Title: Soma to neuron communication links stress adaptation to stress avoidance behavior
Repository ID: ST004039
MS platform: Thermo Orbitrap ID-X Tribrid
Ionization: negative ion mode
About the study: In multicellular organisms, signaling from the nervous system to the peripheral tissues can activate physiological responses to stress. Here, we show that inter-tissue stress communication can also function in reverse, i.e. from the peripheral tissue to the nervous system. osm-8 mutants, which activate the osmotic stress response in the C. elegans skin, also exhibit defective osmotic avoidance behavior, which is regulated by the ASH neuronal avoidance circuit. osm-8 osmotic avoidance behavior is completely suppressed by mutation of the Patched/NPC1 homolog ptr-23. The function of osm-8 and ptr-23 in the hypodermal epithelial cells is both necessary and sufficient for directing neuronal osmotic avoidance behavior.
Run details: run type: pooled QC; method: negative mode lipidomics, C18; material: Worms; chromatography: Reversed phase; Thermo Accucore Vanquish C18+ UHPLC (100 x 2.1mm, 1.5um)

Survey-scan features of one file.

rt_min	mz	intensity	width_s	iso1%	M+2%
3.75	934.5430	6.1e4	21	-	-
3.75	280.2361	5.9e4	12	-	-
3.75	962.5585	5.4e4	24	-	-
3.75	485.3843	5.2e4	18	-	-
3.75	639.4838	5.1e4	30	-	-
3.75	613.4680	5.0e4	11	-	-
3.78	503.2136	3.5e5	9	33	-
3.78	359.2199	3.3e5	8	-	-
3.78	358.2959	2.5e5	6	-	-
3.78	538.3147	1.8e5	6	-	-
3.78	280.2281	1.7e5	6	-	-
3.78	616.3614	9.0e4	27	-	-
3.78	555.4261	7.1e4	46	-	-
3.78	312.2622	6.4e4	6	-	-
3.78	465.3580	6.3e4	18	-	-
3.78	395.1917	6.0e4	24	-	-
3.78	649.1114	5.5e4	14	-	-
3.78	498.3880	4.8e4	11	-	-
3.80	676.3803	1.4e5	8	-	-
3.80	539.4313	1.2e5	59	-	-
3.80	590.3458	1.0e5	11	-	-
3.80	746.4605	6.3e4	8	-	-
3.80	289.1655	6.3e4	65	-	-
3.80	555.4627	6.2e4	37	-	-
3.80	786.4553	5.3e4	14	-	-
3.83	414.3584	1.9e5	9	-	-
3.83	395.3526	1.2e5	64	-	-
3.83	642.3770	1.0e5	18	-	-
3.83	812.4707	5.4e4	15	-	-
3.85	692.4137	3.2e5	11	41	-
3.85	427.3061	2.1e5	9	-	-
3.85	455.3737	2.0e5	49	-	-
3.85	264.1602	6.0e4	9	-	-
3.88	575.3459	1.8e5	8	-	-
3.88	592.3616	1.5e5	8	-	-
3.88	495.4050	1.2e5	56	34	-
3.88	606.3408	7.3e4	20	-	-
3.88	337.2747	6.9e4	23	-	-
3.88	788.4709	6.8e4	9	-	-
3.88	597.4732	5.8e4	18	-	-
3.88	425.2905	4.7e4	17	-	-
3.90	309.2044	1.3e5	6	-	-
3.90	520.3040	1.1e5	9	-	-
3.90	553.4470	9.4e4	62	-	-
3.90	858.4754	7.6e4	49	-	-
3.90	916.5552	5.7e4	15	-	-
3.90	581.4783	4.9e4	12	-	-
3.90	531.3170	4.7e4	20	-	-
3.90	334.1586	4.5e4	23	-	-
3.90	485.2390	4.5e4	17	-	-
3.93	367.3213	1.2e5	47	-	-
3.93	412.3507	1.1e5	21	-	-
3.93	527.3584	8.3e4	8	-	-
3.93	898.5433	5.1e4	15	-	-
3.93	946.5633	4.9e4	11	-	-
3.96	355.3213	1.2e5	46	-	-
3.96	439.1827	1.1e5	6	-	-
3.96	634.3721	9.2e4	18	-	-
3.96	674.4033	7.0e4	15	-	-
3.96	611.4523	6.9e4	32	-	-
3.96	886.5433	6.7e4	47	-	-
3.96	535.4363	6.5e4	35	-	-
3.96	301.0926	5.0e4	21	-	-
3.96	894.5485	5.0e4	12	-	-
3.96	440.3821	4.7e4	14	-	-
3.98	313.0783	2.6e5	9	-	-
3.98	451.3788	1.3e5	55	-	-
3.98	481.4258	1.1e5	53	-	-
3.98	469.3166	8.1e4	9	-	-
3.98	297.0470	8.1e4	6	-	-
3.98	303.2177	5.7e4	14	-	-
3.98	884.5277	5.1e4	21	-	-
4.01	461.3115	3.4e5	9	27	-
4.01	463.3273	2.5e5	6	-	-
4.01	491.3373	1.8e5	6	-	-
4.01	501.1285	1.6e5	26	-	-
4.01	335.2202	1.5e5	8	-	-
4.01	772.4760	6.6e4	26	-	-
4.01	591.3020	5.9e4	18	-	-
4.01	892.4815	5.5e4	26	-	-
4.01	515.2495	5.3e4	14	-	-
4.01	483.3323	4.5e4	12	-	-
4.01	653.4991	4.5e4	17	-	-
4.03	506.3248	2.9e5	6	37	-
4.03	630.3774	1.1e5	12	-	-
4.03	561.0952	1.0e5	8	-	-
4.03	565.4469	7.3e4	47	-	-
4.03	403.2697	5.5e4	39	-	-
4.03	862.5064	5.3e4	15	-	-
4.03	890.5397	4.8e4	8	-	-
4.03	845.5001	4.6e4	27	-	-
4.06	450.2986	3.5e5	6	-	-
4.06	435.1511	2.9e5	9	24	-
4.06	928.5542	1.9e5	43	50	-
4.06	608.3930	1.8e5	8	-	-
4.06	455.3162	1.2e5	6	-	-
4.06	860.4908	1.1e5	38	-	-
4.06	680.4124	9.7e4	11	-	-
4.06	564.3306	7.8e4	6	-	-
4.06	390.3123	6.5e4	67	-	-
4.06	706.4288	5.2e4	11	-	-
4.06	499.3271	4.4e4	12	-	-
4.08	359.1528	1.8e5	11	-	-
4.08	666.3982	1.7e5	6	-	-
4.08	910.5437	1.4e5	26	51	-
4.08	402.3221	1.3e5	9	-	-
4.08	259.2429	1.1e5	6	-	-
4.08	291.0907	1.0e5	8	-	-
4.08	784.4760	9.9e4	15	-	-
4.08	479.4101	8.5e4	67	-	-
4.08	567.4627	8.3e4	49	-	-
4.08	342.3010	7.2e4	6	-	-
4.08	660.3879	6.4e4	24	-	-
4.08	532.2128	5.7e4	12	-	-
4.08	523.4365	5.6e4	29	-	-
4.08	505.2287	5.5e4	58	-	-
4.11	452.3143	3.6e5	6	-	-
4.11	429.3218	1.8e5	9	-	-
4.11	509.4207	1.5e5	59	-	-
4.11	360.1926	1.2e5	8	-	-
4.11	433.3166	1.0e5	6	-	-
4.11	541.3743	9.9e4	9	-	-
4.11	477.3216	9.1e4	8	-	-
4.11	844.4966	8.8e4	44	-	-
4.11	583.1887	8.4e4	24	-	-
4.11	872.5278	8.1e4	18	-	-
4.13	313.2747	3.5e5	9	19	-
4.13	562.3122	2.0e5	6	-	-
4.13	425.3631	1.4e5	59	-	-
4.13	578.3460	1.1e5	9	-	-
4.13	457.2956	1.0e5	11	-	-
4.13	734.4605	9.4e4	17	-	-
4.13	569.3690	8.9e4	11	-	-
4.13	511.4365	8.1e4	62	-	-
4.13	565.2865	6.9e4	29	-	-
4.13	346.1584	5.7e4	29	-	-
4.13	509.2599	5.4e4	24	-	-
4.13	457.3167	4.3e4	18	-	-
4.16	752.4708	1.1e5	8	-	-
4.16	758.4601	1.0e5	18	57	-
4.16	426.2315	5.3e4	14	-	-
4.18	506.3248	2.9e5	6	-	-
4.18	569.1367	1.8e5	17	41	-
4.18	323.2202	1.3e5	6	-	-
4.18	898.5215	6.8e4	6	-	-
4.18	255.2240	6.0e4	8	-	-
4.18	415.2697	5.3e4	26	-	-
4.18	501.3062	5.0e4	17	-	-
4.18	285.9996	4.8e4	18	-	-
4.18	369.2278	4.7e4	27	-	-
4.18	421.2437	4.7e4	35	-	-
4.18	482.4292	4.6e4	12	-	-
4.18	535.3121	4.5e4	23	-	-
4.21	916.5322	3.9e5	11	54	-
4.21	329.2484	1.5e5	6	-	-
4.21	372.3114	1.5e5	6	-	-
4.21	826.4863	1.3e5	33	38	-
4.21	842.4808	9.3e4	53	-	-
4.21	545.3693	7.5e4	21	-	-
4.21	904.5544	7.4e4	41	-	-
4.21	808.4760	6.7e4	21	-	-
4.21	465.3944	6.1e4	56	-	-
4.21	277.1806	6.0e4	58	-	-
4.21	587.1474	5.8e4	21	-	-
4.21	527.3584	4.7e4	8	-	-
4.21	339.1809	4.6e4	58	-	-
4.23	476.3142	1.5e5	12	-	-
4.23	443.2386	9.7e4	6	-	-
4.23	429.1761	7.2e4	41	-	-
4.23	902.5389	6.2e4	44	-	-
4.23	435.2595	5.8e4	35	-	-
4.23	760.4759	5.2e4	17	-	-
4.23	455.2649	4.8e4	15	-	-
4.23	445.2802	4.8e4	15	-	-
4.23	297.0974	4.7e4	15	-	-
4.23	499.2542	4.3e4	21	-	-
4.23	471.3324	4.3e4	14	-	-
4.23	452.3822	4.3e4	18	-	-
4.26	279.2224	2.2e5	6	-	-
4.26	609.5095	1.3e5	8	-	-
4.26	618.3775	6.8e4	14	-	-
4.26	547.2756	6.6e4	67	-	-
4.26	523.4364	6.4e4	33	-	-
4.26	525.4521	5.8e4	20	-	-
4.26	531.2442	5.3e4	12	-	-
4.26	581.4784	5.0e4	44	-	-
4.26	390.1847	4.7e4	30	-	-
4.26	435.1868	4.7e4	21	-	-
4.28	465.1982	2.8e5	8	-	-
4.28	293.0700	2.3e5	8	-	-
4.28	398.2332	1.5e5	9	-	-
4.28	892.5332	1.2e5	21	49	-
4.28	377.2177	7.6e4	70	-	-
4.28	596.3930	7.5e4	14	-	-
4.28	447.1869	6.6e4	44	-	-
4.28	868.5334	6.2e4	8	-	-
4.28	404.2003	4.6e4	17	-	-
4.31	604.3617	1.4e5	6	-	-
4.31	854.5176	9.3e4	21	-	-
4.31	620.3562	6.7e4	20	-	-
